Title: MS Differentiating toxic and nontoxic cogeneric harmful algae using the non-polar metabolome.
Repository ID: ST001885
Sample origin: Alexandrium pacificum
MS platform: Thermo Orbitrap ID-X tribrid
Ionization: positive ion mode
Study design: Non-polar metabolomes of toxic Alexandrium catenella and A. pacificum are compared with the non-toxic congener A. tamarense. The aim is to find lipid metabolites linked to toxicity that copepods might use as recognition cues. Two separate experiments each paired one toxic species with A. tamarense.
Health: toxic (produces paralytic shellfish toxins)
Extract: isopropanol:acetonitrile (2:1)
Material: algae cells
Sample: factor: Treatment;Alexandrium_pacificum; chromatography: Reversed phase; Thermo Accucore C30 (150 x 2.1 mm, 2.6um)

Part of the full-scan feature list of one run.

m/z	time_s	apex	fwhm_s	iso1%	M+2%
1044.786	296	5.5e5	10	70	36
588.520	297	8.4e5	4	40	-
492.405	297	7.7e5	23	33	-
1030.771	297	7.5e5	8	77	-
1068.786	297	7.2e5	5	82	-
593.475	297	7.0e5	4	39	-
778.560	297	6.7e5	6	39	-
1054.771	297	1.0e6	5	71	30
984.692	297	8.6e5	5	85	25
870.682	298	4.6e6	4	59	18
644.525	298	1.5e6	6	42	16
547.472	298	6.4e5	4	45	-
1012.724	298	6.0e5	6	70	29
587.465	298	2.9e6	4	37	7
436.342	298	1.5e6	18	29	-
1151.940	298	6.1e5	4	69	32
413.266	298	5.5e5	24	-	-
670.541	300	7.4e5	6	45	-
479.493	300	4.1e6	6	33	6
580.614	300	1.7e6	6	34	6
804.575	300	1.3e6	4	47	-
786.646	300	6.7e5	5	56	15
687.496	301	4.5e6	6	48	11
770.651	301	4.4e6	5	55	15
661.480	301	4.2e6	6	49	11
806.591	301	3.0e6	4	43	10
566.598	301	2.8e6	6	35	7
747.661	301	1.6e6	5	-	-
800.604	301	1.2e6	2	45	-
814.619	301	9.8e5	2	48	-
710.572	301	2.7e6	5	55	12
684.556	301	2.3e6	8	50	13
416.373	301	6.6e5	17	-	-
666.640	301	5.7e5	6	45	-
732.556	303	2.1e6	7	-	-
287.201	304	1.7e6	7	21	-
706.635	304	1.5e6	4	51	9
650.572	304	9.4e5	4	42	10
622.541	304	7.4e5	4	42	-
588.499	305	4.0e6	7	39	10
660.556	305	3.3e6	4	45	-
692.619	305	1.9e6	4	45	12
615.498	305	1.6e6	5	-	-
644.561	305	9.2e5	7	50	8
313.274	305	7.4e5	5	16	-
630.546	306	2.2e6	7	45	-
1251.971	306	1.8e6	4	81	34
597.488	306	6.4e5	4	-	-
774.601	306	6.4e5	5	40	15
1052.755	307	7.1e5	4	71	-
1024.724	307	6.2e5	4	76	32
566.514	308	5.8e5	5	39	-
663.496	308	2.0e6	5	45	12
936.692	308	9.3e5	5	76	25
964.724	308	9.0e5	4	69	24
686.572	308	8.7e5	6	48	-
800.617	308	6.8e5	4	53	-
735.661	309	2.2e6	5	49	16
1006.771	309	1.3e6	4	65	24
1020.786	309	9.5e5	4	53	18
620.682	309	9.4e5	6	42	10
684.203	309	2.1e6	4	43	32
703.602	310	1.7e6	5	52	6
616.497	311	1.8e6	5	43	10
717.618	311	1.3e6	5	42	9
784.588	311	4.2e6	5	63	18
812.619	311	1.0e6	5	59	-
693.578	311	1.0e6	5	45	11
789.543	311	1.0e6	4	59	18
761.677	312	3.7e6	7	56	15
606.546	312	8.6e5	8	-	-
582.509	313	7.0e5	6	39	-
1056.786	313	2.7e6	4	70	27
1070.802	313	1.9e6	4	80	26
1014.739	313	1.7e6	4	61	24
741.575	313	1.7e6	4	43	10
629.523	313	1.3e6	4	41	-
652.599	313	8.8e5	5	39	-
882.624	313	6.9e5	5	49	19
694.646	313	6.1e5	4	38	-
655.539	314	2.4e6	7	-	-
720.662	314	1.1e6	9	35	-
800.605	314	9.0e5	6	46	-
814.620	314	6.7e5	3	-	-
815.623	314	5.8e5	5	-	-
986.708	314	3.1e6	5	69	18
678.614	314	2.1e6	7	44	11
638.656	314	2.0e6	5	39	9
624.640	315	2.3e6	4	45	7
607.541	315	1.8e6	6	-	-
538.483	315	1.7e6	4	38	-
566.514	315	1.5e6	4	35	-
567.438	315	1.3e6	6	41	-
521.457	315	1.3e6	4	44	-
582.593	315	1.1e6	4	35	-
1068.669	315	7.1e5	5	87	34
537.535	316	4.7e6	4	39	6
391.284	316	2.6e6	18	-	-
794.591	316	6.9e5	4	54	-
293.248	316	6.4e5	4	24	-
966.682	316	6.3e5	24	86	-
1080.786	316	6.1e5	5	78	24
588.499	316	5.8e5	4	36	-
257.190	316	1.8e6	5	20	-
1010.708	316	1.5e6	4	65	24
313.274	316	1.5e6	4	19	-
1199.016	316	1.4e6	3	83	44
335.258	316	1.2e6	5	26	-
239.179	316	1.2e6	4	18	-
681.468	316	8.4e5	4	41	12
652.532	316	6.2e5	4	45	-
636.556	317	3.5e6	5	49	9
629.454	317	1.0e6	5	57	-
656.542	317	9.8e5	7	-	-
578.514	317	8.3e5	6	38	-
624.556	317	2.0e6	4	43	9
799.605	317	8.8e5	4	-	-
874.677	317	8.5e5	4	47	-
1500.028	317	6.6e5	3	100	44
951.690	317	6.1e5	19	-	-
659.572	318	3.3e6	6	44	11
1522.011	318	1.3e6	4	90	68
1482.019	318	5.6e5	3	79	52
912.539	319	2.2e6	4	35	7
931.520	319	2.1e6	4	66	24
532.439	319	1.5e6	5	35	-
681.554	319	1.0e6	6	46	-
954.595	319	7.0e5	4	74	19
908.530	319	3.1e6	5	-	-
1010.658	319	2.6e6	4	63	22
1088.834	319	1.6e6	4	70	34
1229.987	319	1.2e6	4	91	35
704.630	319	1.1e6	7	45	-
639.496	320	2.6e6	4	40	9
560.471	320	8.8e5	5	47	-
746.677	320	8.3e5	6	46	-
662.572	320	6.7e5	4	39	-
617.514	320	6.4e5	4	41	-
1253.987	321	7.0e5	3	87	41
765.543	322	9.4e5	4	51	14
788.619	322	8.3e5	4	44	20
1280.003	322	6.3e5	3	80	42
632.561	322	3.0e6	5	44	12
646.577	322	1.1e6	13	47	-
719.593	323	2.1e6	5	51	9
613.624	323	1.9e6	4	32	-
564.535	323	7.5e5	4	45	-
627.640	323	7.1e5	4	47	-
924.692	323	1.5e6	6	57	18
735.661	323	1.4e6	5	51	-
1189.008	323	6.5e5	4	83	45
548.501	323	5.8e5	4	41	-
1299.047	324	3.9e6	5	101	50
679.470	324	1.8e6	7	46	16
702.547	324	7.3e5	7	42	-
385.274	325	1.3e6	8	38	-
731.484	325	8.4e5	6	51	-
861.664	325	7.0e5	4	-	-
860.661	325	6.8e5	4	-	-
963.712	325	6.2e5	5	53	-
293.226	325	5.8e5	4	-	-
907.522	325	1.5e6	4	-	-
1566.039	325	9.4e5	4	105	65
928.533	325	8.8e5	5	52	-
924.525	325	8.8e5	5	-	-
173.449	325	8.6e5	5	-	-
992.698	325	6.2e5	8	-	-
632.525	326	2.9e6	6	43	12
779.565	326	9.5e5	4	61	-
173.448	326	7.8e5	6	-	-
774.609	327	4.2e6	5	49	10
311.237	327	1.1e6	6	-	-
1325.063	327	2.2e6	3	89	48
649.519	327	2.1e6	3	58	10
962.708	327	9.8e5	6	-	-
948.671	327	8.5e5	11	-	-
939.548	327	5.8e5	6	64	-
693.614	328	2.2e6	6	43	13
782.593	328	1.5e6	4	46	-
1351.078	328	1.4e6	4	64	36
950.687	328	8.9e5	18	-	-
453.486	328	7.3e5	6	-	-
936.692	328	7.2e5	4	95	-
667.530	328	4.6e6	5	61	10
339.289	328	2.8e6	6	33	-
452.483	328	1.4e6	7	-	-
923.553	328	6.7e5	5	61	-
886.677	329	2.6e6	4	55	18
1356.034	329	3.0e6	5	88	57
719.630	329	1.5e6	6	49	11
711.567	329	1.2e6	4	-	-
705.486	329	1.1e6	6	47	-
757.499	329	6.7e5	4	49	-
968.698	329	6.6e5	9	81	-
1012.724	330	2.9e6	4	81	26
956.755	330	1.3e6	5	68	27
970.771	330	8.9e5	4	65	26
914.708	330	7.5e5	6	61	-
1482.081	330	6.5e5	4	109	62
1082.802	331	2.0e6	5	80	31
1096.818	331	1.4e6	4	62	21
1040.755	331	1.1e6	5	72	-
593.456	332	3.1e6	5	50	11
638.514	332	8.9e5	4	40	-
910.677	332	8.0e5	6	64	-
478.389	332	1.6e6	9	33	-
792.575	332	1.3e6	4	60	29
492.405	332	8.9e5	9	-	-
615.438	332	6.8e5	6	44	-
980.755	332	6.5e5	4	62	-
416.373	333	6.4e5	7	-	-
616.530	334	1.1e6	7	49	14
436.342	334	1.5e6	8	30	5
733.609	335	2.1e6	6	55	14
413.266	335	7.2e5	6	27	-
523.472	336	1.2e6	4	33	-
1098.985	336	7.5e5	3	78	31
631.452	336	5.8e5	4	38	-
558.509	337	2.9e6	5	38	5
1129.956	339	3.8e6	4	65	26
549.488	340	2.5e6	4	40	-
1151.016	340	1.2e6	4	62	31
315.232	340	8.2e5	14	33	-
588.499	340	9.0e5	17	46	-
173.448	340	7.0e5	7	-	-
638.572	340	6.8e5	7	33	-
1326.866	340	6.3e5	5	111	32
1497.171	340	5.9e5	4	98	70
998.667	340	5.6e5	4	63	-
1048.000	341	1.3e6	5	67	37
1069.982	341	7.8e5	6	92	34
503.491	341	1.0e6	7	-	-
673.588	341	8.3e5	4	44	-
657.468	341	5.9e5	5	42	-
832.607	342	3.1e6	4	54	12
962.011	342	2.5e6	6	67	23
715.527	342	2.2e6	5	49	16
526.567	342	2.0e6	7	38	-
738.603	342	1.1e6	6	59	-
994.713	342	7.9e5	7	77	-
920.697	342	6.3e5	4	69	-
1282.018	342	5.8e5	4	74	-
779.602	342	5.7e5	4	-	-
1205.987	343	8.3e5	3	66	33
749.677	343	7.4e5	4	45	-
778.598	343	6.9e5	6	-	-
507.525	343	4.0e6	5	41	7
988.724	343	3.4e6	5	69	26
594.630	343	2.1e6	3	37	12
639.496	343	1.5e6	4	49	12
608.645	343	1.3e6	4	48	-
693.614	343	1.3e6	5	46	12
871.786	343	9.9e5	7	71	-
1232.003	343	9.7e5	3	89	39
554.598	343	7.3e5	7	43	-
719.630	343	5.7e5	5	64	-
665.512	344	4.2e6	4	41	10
1058.802	344	3.1e6	4	72	27
733.609	344	3.0e6	8	58	14
1072.817	344	1.8e6	4	86	31
755.591	344	1.6e6	4	39	11
1016.755	344	1.4e6	6	79	37
1420.050	344	8.5e5	4	114	77
643.530	344	8.3e5	4	33	-
849.517	344	5.8e5	5	73	-
766.577	345	2.0e6	7	64	-
688.588	345	1.2e6	5	48	14
778.667	345	1.2e6	3	37	-
820.714	345	7.2e5	4	46	-
658.577	345	5.5e5	6	41	-
907.522	346	3.4e6	5	66	18
942.549	346	2.2e6	4	37	9
912.693	346	6.1e5	5	82	-
1040.669	346	3.0e6	5	82	31
938.541	346	2.4e6	4	-	-
961.530	346	1.7e6	5	69	21
707.593	346	9.2e5	6	50	15
291.232	346	6.9e5	9	-	-
982.771	346	6.5e5	5	64	25
686.572	347	2.6e6	5	46	10
1038.739	348	3.6e6	6	75	30
1122.833	348	3.0e6	5	72	32
1066.770	348	2.4e6	5	77	29
762.603	348	5.7e5	6	53	-
1108.817	349	4.3e6	5	76	34
1043.695	349	1.2e6	4	68	29
812.619	349	9.5e5	4	61	15
566.551	349	6.8e5	5	35	-
672.593	350	4.0e6	5	52	12
649.517	351	3.9e6	6	47	11
758.222	351	2.9e6	4	53	29
610.577	351	2.0e6	4	35	10
616.551	351	1.1e6	5	32	-
592.530	351	6.5e5	10	-	-
1028.659	351	6.5e5	4	-	-
1242.024	351	6.1e5	3	74	40
568.530	352	3.3e6	5	41	9
523.472	352	2.7e6	4	35	7
540.499	352	1.6e6	5	29	6
614.514	352	1.4e6	5	38	-
545.454	352	1.3e6	5	36	6
984.606	352	1.1e6	4	73	20
609.593	352	7.9e5	4	40	-
624.593	352	7.8e5	5	51	-
798.682	352	6.6e5	6	48	14
295.263	352	5.9e5	4	24	-
615.496	353	3.6e6	4	40	9
575.503	353	9.5e5	4	41	-
507.525	353	9.4e5	6	36	6
594.630	353	7.1e5	6	48	-
800.604	353	6.7e5	3	41	-
638.572	353	6.7e5	4	55	-
683.483	353	5.5e5	4	36	-
1208.003	353	1.2e6	4	89	35
636.556	356	1.5e6	5	49	10
762.603	358	1.3e6	6	62	15
413.266	358	7.3e5	43	-	-
958.771	359	2.4e6	4	62	21
972.786	359	1.6e6	4	72	19
916.724	359	1.4e6	4	59	12
893.648	359	6.4e5	5	57	18
888.693	360	1.5e6	4	55	16
660.556	361	1.6e6	6	45	11
629.550	362	1.9e6	5	44	11
943.663	364	1.2e6	6	61	18
982.771	364	7.4e5	6	59	21
1022.802	365	2.7e6	6	75	23
614.514	365	1.3e6	5	42	9
642.546	365	1.1e6	6	41	13
1008.786	365	4.2e6	6	75	23
938.708	365	3.1e6	6	63	16
966.739	365	2.4e6	6	60	21
610.541	367	1.7e6	6	38	-
902.708	367	7.7e5	4	58	18
1244.039	367	7.4e5	4	89	33
907.663	367	7.2e5	4	53	13
1218.023	367	6.0e5	4	78	38
615.496	367	5.7e5	7	46	-
1110.833	367	5.6e5	5	71	29
1280.075	368	2.4e6	3	95	47
351.253	368	9.1e5	10	-	-
716.655	368	8.0e5	4	46	-
667.506	368	6.5e5	4	36	-
930.739	368	6.4e5	4	56	15
568.566	369	3.7e6	4	40	8
673.588	369	5.8e5	4	-	-
832.606	370	1.6e6	5	46	13
820.606	371	7.7e5	6	60	18
666.687	371	4.4e6	5	43	9
967.579	371	2.5e6	4	78	20
610.625	371	2.1e6	5	37	6
1054.684	371	8.6e5	5	88	30
1068.700	371	7.2e5	5	91	31
587.549	371	5.9e5	5	48	-
762.603	372	6.3e5	6	66	21
636.556	372	1.2e6	5	42	11
980.755	372	9.7e5	6	60	24
736.588	372	7.7e5	5	55	14
952.724	373	9.6e5	6	57	20
957.679	373	7.9e5	6	74	23
594.546	374	8.9e5	4	49	-
566.514	374	7.5e5	4	40	-
830.687	374	6.4e5	4	54	22
958.770	376	6.1e5	4	63	-
1060.818	377	1.3e6	4	70	29
990.739	377	9.2e5	5	73	-
1074.833	377	7.3e5	4	78	32
784.666	377	6.7e5	6	56	-
1019.774	377	5.7e5	4	30	-
1018.770	377	5.5e5	5	-	-
713.591	377	7.1e5	2	-	-
1030.603	379	1.0e6	4	76	35
616.509	379	9.9e5	4	43	9
965.480	379	8.5e5	4	67	34
691.527	379	3.6e6	6	49	14
925.488	379	3.6e6	4	62	34
712.588	379	2.6e6	5	49	7
714.603	379	2.1e6	5	52	15
942.739	379	1.3e6	4	59	17
880.703	379	1.2e6	5	54	-
959.493	379	7.0e5	4	69	39
1044.619	379	6.0e5	4	91	36
984.786	380	2.6e6	5	79	23
914.708	380	2.1e6	4	66	-
998.802	380	1.7e6	4	65	25
838.677	380	1.7e6	4	51	16
830.630	380	1.1e6	4	55	21
866.708	380	1.1e6	4	51	12
810.625	380	8.7e5	4	67	20
894.718	380	6.7e5	4	56	-
1361.069	380	5.9e5	3	34	-
644.561	380	3.1e6	4	40	11
922.771	380	1.4e6	4	59	22
649.517	380	9.1e5	4	42	-
908.755	381	2.2e6	4	57	18
1010.802	381	9.0e5	4	66	34
940.724	381	7.9e5	4	52	-
966.739	381	7.2e5	6	66	-
1024.817	381	6.6e5	4	65	23
900.729	381	1.4e6	4	74	21
